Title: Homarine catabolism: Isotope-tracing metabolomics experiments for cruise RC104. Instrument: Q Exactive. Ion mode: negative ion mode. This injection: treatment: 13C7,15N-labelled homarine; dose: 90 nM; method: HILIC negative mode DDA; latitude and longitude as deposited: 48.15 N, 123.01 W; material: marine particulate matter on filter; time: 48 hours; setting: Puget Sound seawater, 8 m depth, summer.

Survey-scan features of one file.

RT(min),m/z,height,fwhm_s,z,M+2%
11.93,212.0264,1.5e4,17,-,-
11.93,280.9051,1.4e4,24,-,-
11.93,104.0240,1.3e4,14,-,-
11.96,61.1149,6.5e4,13,-,-
11.96,136.8618,2.8e4,36,-,-
11.96,134.0711,2.2e4,14,-,-
11.96,94.0285,1.7e4,38,-,-
11.96,122.9663,1.6e4,24,-,-
11.96,190.0725,1.5e4,34,-,-
11.96,120.0190,1.4e4,9,-,-
11.96,150.0297,1.4e4,10,-,-
11.96,112.0391,1.3e4,22,-,-
11.98,172.9758,6.0e4,36,-,-
11.98,121.0394,3.3e4,14,-,-
11.98,125.8990,2.6e4,81,-,-
11.98,175.0615,2.4e4,12,-,-
11.98,174.9734,2.4e4,19,-,-
11.98,238.9481,2.0e4,30,-,-
11.98,135.0551,1.9e4,27,-,-
11.98,165.0771,1.4e4,19,-,-
11.98,222.9141,1.2e4,26,-,-
11.98,107.0366,1.2e4,22,-,-
12.00,222.9292,2.5e4,32,-,-
12.00,171.1380,1.7e4,17,-,-
12.05,61.0167,6.9e4,12,-,-
12.05,143.0338,1.9e4,43,-,-
12.05,117.0193,1.2e4,26,-,-
12.06,122.0347,9.7e4,14,-,-
12.06,105.0444,9.6e4,16,-,-
12.06,134.0347,9.2e4,14,-,-
12.06,131.0351,8.7e4,14,-,-
12.06,120.0554,8.5e4,16,-,-
12.06,136.0504,8.2e4,16,-,-
12.06,130.0398,7.5e4,14,-,-
12.06,163.0615,7.4e4,16,-,-
12.06,171.0666,6.9e4,16,-,-
12.06,110.0346,6.9e4,14,-,-
12.06,157.0508,6.6e4,18,-,-
12.06,121.0506,6.5e4,30,-,-
12.06,107.0237,5.9e4,14,-,-
12.06,118.0398,5.5e4,16,-,-
12.06,124.0503,5.4e4,16,-,-
12.06,147.0665,5.3e4,16,-,-
12.06,93.0081,5.0e4,4,-,-
12.06,186.0775,4.7e4,23,-,-
12.06,159.0665,4.7e4,16,-,-
12.06,175.0615,3.9e4,5,-,-
12.06,108.0190,3.9e4,8,-,-
12.06,138.0661,3.7e4,16,-,-
12.06,96.0553,3.7e4,9,-,-
12.06,137.0344,3.5e4,5,-,-
12.06,111.0186,3.5e4,24,-,-
12.06,90.0084,2.9e4,30,-,-
12.06,133.0395,2.7e4,10,-,-
12.06,144.0555,2.7e4,15,-,-
12.06,198.0777,2.5e4,22,-,-
12.06,65.9972,2.5e4,37,-,-
12.06,187.0615,1.7e4,22,-,-
12.06,270.0059,1.6e4,13,-,-
12.06,110.0234,1.5e4,27,-,-
12.08,149.0546,4.6e4,4,-,-
12.08,254.0281,4.3e4,13,-,-
12.08,212.0171,3.5e4,27,-,-
12.08,248.9727,1.6e4,25,-,-
12.11,166.0533,7.3e4,171,-,-
12.11,80.9154,6.0e4,94,-,-
12.11,215.0449,5.2e4,16,-,-
12.11,272.0538,5.0e4,21,-,-
12.11,195.0500,1.9e4,53,-,-
12.11,217.0515,1.8e4,20,-,-
12.11,284.2672,1.6e4,167,-,-
12.11,217.0581,1.5e4,11,-,-
12.11,236.0298,1.5e4,21,-,-
12.13,188.0554,2.3e4,24,-,-
12.13,235.9531,2.1e4,24,-,-
12.13,93.0163,2.1e4,44,-,-
12.13,302.0063,1.7e4,26,-,-
12.15,157.0147,8.6e4,85,-,-
12.15,150.0518,6.3e4,9,-,-
12.15,315.0682,4.9e4,14,-,-
12.15,149.0484,4.2e4,16,-,-
12.15,94.9629,3.7e4,48,-,-
12.15,103.0517,3.5e4,20,-,-
12.15,404.1039,3.4e4,16,-,-
12.15,63.9994,2.8e4,56,-,-
12.15,134.0474,1.8e4,5,-,-
12.15,105.0180,1.3e4,9,-,-
12.15,61.0088,1.2e4,9,-,-
12.17,106.0681,3.1e4,20,-,-
12.17,181.0132,2.4e4,13,-,-
12.17,107.0651,2.3e4,23,-,-
12.17,407.0955,2.2e4,17,-,-
12.17,133.0587,2.0e4,6,-,-
12.17,246.0132,1.8e4,24,-,-
12.17,212.3617,1.6e4,15,-,-
12.17,337.0499,1.5e4,10,-,-
12.17,106.9423,1.5e4,42,-,-
12.17,216.0482,1.3e4,17,-,-
12.17,78.9577,1.2e4,13,-,-
12.19,104.0339,8.8e4,21,-,-
12.19,150.0581,6.1e4,14,-,-
12.19,244.0158,5.9e4,28,-,-
12.19,226.0176,4.2e4,24,-,-
12.19,151.0551,3.7e4,23,-,-
12.19,129.0308,3.6e4,8,-,-
12.19,61.0140,2.0e4,8,-,-
12.19,134.0477,1.9e4,5,-,-
12.19,105.0647,1.8e4,17,-,-
12.19,123.0186,1.5e4,17,-,-
12.19,168.0142,1.2e4,18,-,-
12.21,123.9008,6.8e4,105,-,-
12.21,188.0224,4.1e4,26,-,-
12.21,187.0219,2.0e4,18,-,-
12.21,212.1226,2.0e4,62,-,-
12.21,135.0551,1.8e4,5,-,-
12.21,331.0454,1.4e4,12,-,-
12.21,166.0281,1.3e4,16,-,-
12.23,214.9330,1.6e4,6,-,-
12.25,61.0166,7.1e4,12,-,-
12.25,191.0417,2.3e4,21,-,-
12.25,102.9873,2.0e4,40,-,-
12.25,144.0141,1.7e4,28,-,-
12.27,212.1309,3.6e4,46,-,-
12.27,94.9628,3.5e4,8,-,-
12.27,339.0235,3.4e4,22,-,-
12.27,149.0457,3.1e4,18,-,-
12.27,159.0288,2.5e4,24,-,-
12.27,217.0823,2.0e4,24,-,-
12.29,212.8740,5.7e4,16,-,-
12.29,211.2787,4.8e4,23,-,-
12.29,211.9117,4.4e4,12,-,-
12.29,212.2364,3.6e4,13,-,-
12.29,339.0362,1.4e4,16,-,-
12.31,150.0518,5.6e4,12,-,-
12.31,146.0711,2.6e4,33,-,-
12.31,241.9953,1.7e4,8,-,-
12.31,105.9881,1.3e4,61,-,-
12.33,215.9925,5.6e4,10,-,-
12.33,130.0396,4.0e4,9,-,-
12.33,319.0584,4.0e4,18,-,-
12.33,259.9935,3.7e4,29,-,-
12.33,160.0604,3.5e4,20,-,-
12.33,187.0282,2.3e4,24,-,-
12.36,149.0547,9.3e4,7,-,-
12.36,284.0085,1.8e4,27,-,-
12.36,117.0908,1.3e4,19,-,-
12.37,93.0332,7.8e4,175,-,-
12.37,96.9760,6.7e4,16,-,-
12.37,319.0500,6.6e4,18,-,-
12.37,101.0343,1.9e4,40,-,-
12.37,110.0427,1.8e4,17,-,-
12.37,206.1621,1.5e4,20,-,-
12.37,504.1643,1.3e4,22,-,-
12.39,143.1065,3.1e4,173,-,-
12.39,519.1556,1.8e4,20,-,-
12.39,168.0421,1.3e4,26,-,-
12.39,189.0351,1.2e4,13,-,-
12.41,131.0813,3.0e4,16,-,-
12.41,116.0189,1.4e4,24,-,-
12.41,100.9447,1.3e4,16,-,-
12.43,211.2791,6.1e4,11,-,-
12.43,61.0360,4.8e4,26,-,-
12.43,174.0874,3.7e4,13,-,-
12.45,61.0167,1.0e5,6,-,-
12.45,116.9272,3.1e4,37,-,-
12.45,212.1326,2.7e4,7,-,-
12.45,228.0693,2.1e4,67,-,-
12.45,121.0030,1.5e4,47,-,-
12.45,171.1380,1.2e4,16,-,-
12.47,503.1611,4.8e4,35,-,-
12.49,131.0337,5.1e4,25,-,-
12.49,150.9369,1.2e4,23,-,-
12.51,215.9931,4.8e4,5,-,-
12.51,95.9604,1.9e4,19,-,-
12.51,681.2087,1.7e4,22,-,-
12.54,244.0586,8.2e4,30,-,-
12.54,136.8619,2.5e4,5,-,-
12.54,212.0254,1.8e4,34,-,-
12.56,161.0443,5.9e4,45,-,-
12.58,182.0578,6.6e4,29,-,-
12.58,172.0090,4.5e4,8,-,-
12.58,61.0030,1.3e4,65,-,-
12.60,193.0708,6.4e4,16,-,-
12.60,129.0908,2.3e4,58,-,-
12.60,187.9868,2.3e4,27,-,-
12.60,122.9840,1.6e4,25,-,-
12.63,92.9742,1.6e4,31,-,-
12.65,212.2383,2.1e4,5,-,-
12.67,61.0164,5.5e4,5,-,-
12.67,78.9577,4.1e4,38,-,-
12.71,212.0174,3.5e4,24,-,-
12.71,99.0074,1.8e4,5,-,-
12.71,136.9484,1.7e4,31,-,-
12.71,174.0068,1.5e4,17,-,-
12.71,258.9437,1.3e4,14,-,-
12.71,221.1538,1.2e4,13,-,-
12.73,129.0544,1.7e4,39,-,-
12.75,120.0554,9.2e4,17,-,-
12.75,134.0346,7.5e4,9,-,-
12.75,118.0397,6.4e4,11,-,-
12.75,131.0350,5.4e4,15,-,-
12.75,119.0602,1.9e4,12,-,-
12.75,61.0138,1.7e4,50,-,-
12.75,221.0657,1.3e4,27,-,-
12.77,665.2138,4.1e4,32,-,-
12.77,129.0180,3.0e4,45,-,-
12.77,116.9582,2.0e4,69,-,-
12.77,248.9728,1.6e4,17,-,-
12.77,206.1621,1.4e4,27,-,-
12.80,61.0170,4.7e4,14,-,-
12.80,154.0110,2.4e4,19,-,-
12.80,100.0026,1.5e4,10,-,-
12.80,84.0190,1.3e4,11,-,-
12.82,141.0002,6.8e4,111,1,-
12.82,121.0281,3.1e4,10,-,-
12.82,300.0486,2.3e4,32,-,-
12.82,134.0460,1.8e4,14,-,-
12.82,258.0380,1.3e4,20,-,-
12.84,606.0735,1.9e4,23,-,-
12.84,136.8618,1.8e4,28,-,-
12.84,230.0000,1.8e4,22,-,-
12.84,106.9423,1.4e4,44,-,-
12.84,146.0164,1.4e4,8,-,-
12.85,101.0230,6.7e4,25,-,-
12.85,133.0324,2.6e4,17,-,-
12.85,133.0260,2.3e4,31,-,-
12.85,210.9856,1.5e4,33,-,-
12.88,61.1152,3.8e4,12,-,-
12.90,203.0929,1.4e4,9,-,-
12.92,163.0614,9.6e4,5,-,-
12.92,95.0237,9.3e4,5,-,-
12.92,110.0346,8.6e4,5,-,-
12.92,121.0506,8.6e4,8,-,-
12.92,167.9961,8.3e4,31,-,-
12.92,130.0398,7.8e4,20,-,-
12.92,97.0393,7.7e4,5,-,-
12.92,111.0550,7.6e4,7,-,-
12.92,107.0237,7.6e4,7,-,-
12.92,66.0084,7.6e4,5,-,-
12.92,118.0397,7.3e4,17,-,-
12.92,98.0234,7.2e4,7,-,-
12.92,150.0661,7.1e4,8,-,-
12.92,133.0507,7.1e4,10,-,-
12.92,124.0503,6.4e4,5,-,-
12.92,157.0509,6.2e4,16,-,-
12.92,121.0394,6.2e4,5,-,-
12.92,138.0660,6.1e4,5,-,-
12.92,175.0615,6.0e4,5,-,-
12.92,108.0190,6.0e4,5,-,-
12.92,159.0665,5.9e4,8,-,-
12.92,86.0234,5.8e4,20,-,-
12.92,186.0776,5.6e4,7,-,-
12.92,171.0666,5.4e4,17,-,-
12.92,147.0664,5.4e4,9,-,-
12.92,93.0080,5.3e4,5,-,-
12.92,111.0186,5.3e4,7,-,-
12.92,99.0186,5.2e4,23,-,-
12.92,162.0662,4.8e4,13,-,-
12.92,125.0343,4.8e4,5,-,-
12.92,137.0344,4.1e4,5,-,-
12.92,90.0084,4.1e4,28,-,-
12.92,149.0457,4.1e4,10,-,-
12.92,189.0772,3.9e4,10,-,-
12.92,134.0711,3.9e4,5,-,-
12.92,65.9972,3.8e4,5,-,-
12.92,172.0618,3.6e4,5,-,-
12.92,113.0343,3.6e4,17,-,-
12.92,96.0553,3.5e4,15,-,-
12.92,160.0505,3.1e4,9,-,-
12.92,187.0616,3.1e4,7,-,-
12.92,119.0236,3.0e4,5,-,-
12.92,146.0712,3.0e4,24,-,-
12.92,108.0554,3.0e4,12,-,-
12.92,114.0183,3.0e4,32,-,-
12.92,177.0772,2.9e4,7,-,-
12.92,73.0281,2.8e4,40,-,-
12.92,96.9104,2.8e4,21,-,-
12.92,140.0453,2.7e4,9,-,-
12.92,202.0726,2.6e4,24,-,-
12.92,94.0285,2.6e4,14,-,-
12.92,173.0823,2.5e4,5,-,-
12.92,96.0077,2.5e4,19,-,-
12.92,190.0724,2.5e4,23,-,-
12.92,133.0394,2.4e4,8,-,-
12.92,139.0501,2.4e4,8,-,-
12.92,135.0551,2.4e4,18,-,-
12.92,161.0822,2.3e4,8,-,-
12.92,184.0619,2.3e4,17,-,-
12.92,104.0241,2.3e4,8,-,-
12.92,198.0778,2.3e4,19,-,-
12.92,123.0187,2.3e4,22,-,-
12.92,216.0882,2.2e4,17,-,-
12.92,152.0454,2.2e4,11,-,-
12.92,141.9651,2.1e4,91,-,-
12.92,165.0770,2.1e4,13,-,-
12.92,166.0612,2.1e4,10,-,-
12.92,164.0818,2.1e4,4,-,-
12.92,135.0300,2.1e4,6,-,-
12.92,89.0131,2.0e4,8,-,-
12.92,94.9124,2.0e4,18,-,-
12.92,135.0664,1.9e4,21,-,-
12.92,164.0454,1.9e4,22,-,-
12.92,120.0190,1.8e4,37,-,-
12.92,138.0297,1.8e4,28,-,-
12.92,127.0500,1.6e4,48,-,-
12.92,185.0823,1.5e4,13,-,-
12.92,87.0186,1.5e4,12,-,-
12.92,174.0773,1.3e4,14,-,-
12.92,178.0612,1.2e4,10,-,-
12.94,123.0551,7.1e4,20,-,-
12.94,94.9629,4.9e4,116,-,-
12.94,150.0298,2.7e4,14,-,-
12.94,275.1246,2.3e4,19,-,-
12.94,118.0213,2.1e4,23,-,-
12.97,94.9916,2.3e4,45,-,-
12.97,160.9483,1.4e4,102,-,-
12.99,61.0360,2.9e4,27,-,-
12.99,437.1143,2.3e4,9,-,-
12.99,205.9599,1.6e4,31,-,-
12.99,116.0190,1.4e4,107,-,-
13.01,121.0281,2.8e4,9,-,-
13.01,827.2662,1.8e4,20,-,-
13.01,171.1380,1.5e4,80,-,-
13.03,323.0282,1.8e4,22,-,-
13.05,61.0167,1.0e5,5,-,-
13.05,211.2787,4.3e4,8,-,-
13.05,150.9583,3.8e4,94,-,-
13.05,399.0456,2.9e4,19,-,-
13.05,212.0260,1.7e4,12,-,-
13.05,258.9437,1.5e4,39,-,-
13.07,134.0347,6.4e4,7,-,-
13.07,61.0171,4.7e4,7,-,-
13.07,211.9115,4.2e4,7,-,-
13.07,173.0459,1.8e4,16,-,-
13.07,66.0084,1.7e4,8,-,-
13.09,212.1229,1.9e4,27,-,-
13.09,248.9727,1.6e4,79,-,-
13.09,177.0393,1.5e4,27,-,-
13.09,322.9179,1.3e4,22,-,-
13.12,203.9281,1.4e4,47,-,-
13.14,421.0748,5.0e4,18,1,-
13.14,61.9979,2.8e4,33,-,-
13.16,211.2790,4.1e4,12,-,-
13.16,338.8954,1.4e4,29,-,-
13.18,61.1153,1.9e4,10,-,-
13.18,270.0653,1.9e4,35,-,-
13.18,136.8619,1.7e4,19,-,-
13.21,61.0003,1.0e5,17,-,-
13.21,273.1564,3.0e4,17,-,-
13.21,175.0238,2.9e4,23,-,-
13.21,148.0321,1.5e4,10,-,-
13.21,114.9850,1.2e4,66,-,-
13.25,121.0281,7.4e4,12,-,-
13.25,145.0508,6.4e4,11,-,-
13.25,300.9236,1.2e4,10,-,-
13.27,333.0588,7.0e4,17,1,-
13.27,141.0002,6.2e4,8,-,-
13.27,212.0175,3.4e4,25,-,-
13.27,165.0771,1.2e4,15,-,-
13.29,82.0046,2.2e4,13,-,-
13.29,271.9003,1.5e4,18,-,-
13.31,229.0113,2.3e4,37,-,-
13.31,173.0458,1.6e4,9,-,-
13.33,301.1625,3.3e4,19,-,-
13.33,206.1622,1.9e4,11,-,-
13.33,212.1230,1.8e4,42,-,-
13.33,212.0252,1.7e4,13,-,-
13.33,138.0184,1.4e4,43,-,-
13.33,135.0179,1.3e4,34,-,-
13.33,159.0287,1.2e4,12,-,-
13.35,65.0132,7.3e4,11,-,-
13.35,134.0347,6.9e4,14,-,-
13.35,107.0430,6.2e4,9,-,-
13.35,107.0237,6.0e4,12,-,-
13.35,134.0163,5.6e4,29,-,-
13.35,148.1120,4.0e4,175,-,-
13.35,160.0505,2.9e4,9,-,-
13.35,65.9972,2.2e4,26,-,-
13.35,161.0455,2.1e4,9,-,-
13.35,138.0296,1.9e4,20,-,-
13.35,117.0193,1.7e4,5,-,-
13.35,69.0081,1.6e4,11,-,-
13.35,256.8901,1.5e4,71,-,-
13.35,71.0125,1.5e4,51,-,-
13.35,110.0234,1.5e4,14,-,-
13.35,133.0588,1.4e4,14,-,-
13.35,95.0601,1.4e4,9,-,-
13.35,84.0190,1.3e4,21,-,-
13.35,94.0033,1.2e4,9,-,-
13.38,131.0351,6.6e4,17,-,-
13.38,118.0397,6.0e4,6,-,-
13.38,159.0665,4.1e4,12,-,-
13.38,259.1407,3.7e4,18,-,-
13.38,116.0241,2.4e4,20,-,-
13.38,146.0711,2.2e4,16,-,-
13.38,109.0757,1.7e4,99,-,-
13.38,119.0601,1.5e4,15,-,-
13.40,61.1149,9.7e4,15,-,-
13.40,115.0023,8.5e4,30,-,-
13.40,140.0106,7.5e4,38,-,-
